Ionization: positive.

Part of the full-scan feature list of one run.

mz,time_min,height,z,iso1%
1573.435,4.41,1.1e2,1,80
678.105,4.41,1.0e2,-,-
482.246,4.42,7.5e2,1,28
819.211,4.42,1.2e2,1,48
678.093,4.42,1.1e2,-,-
801.201,4.42,8.4e1,-,-
679.105,4.43,7.6e1,-,-
535.154,4.45,7.5e2,-,-
480.233,4.46,7.3e2,1,26
141.967,4.46,6.1e1,-,-
579.184,4.47,3.2e2,1,28
611.173,4.47,8.7e1,1,35
801.236,4.51,1.4e2,-,-
683.155,4.52,7.9e2,1,35
653.145,4.52,8.2e1,1,33
595.175,4.54,6.1e2,1,28
279.179,4.54,1.0e2,-,-
433.123,4.55,4.1e2,1,25
757.209,4.57,2.1e3,1,40
787.218,4.58,2.6e3,1,38
819.201,4.59,7.3e1,-,-
785.210,4.59,6.0e1,-,-
819.214,4.60,6.6e1,-,-
581.161,4.62,3.4e2,-,-
347.179,4.62,1.0e2,-,-
339.080,4.63,3.1e2,1,17
669.181,4.64,1.9e2,-,-
341.145,4.64,6.4e1,-,-
593.160,4.65,2.8e2,-,-
503.201,4.65,2.7e2,1,28
609.194,4.66,1.0e2,-,-
147.048,4.67,2.6e2,-,-
165.063,4.68,6.2e1,-,-
463.132,4.71,6.8e2,1,25
449.110,4.73,2.2e3,-,-
450.121,4.73,6.0e2,-,-
448.111,4.73,1.3e2,-,-
287.066,4.73,7.8e1,-,-
451.132,4.74,1.5e2,-,-
339.088,4.74,1.4e2,-,-
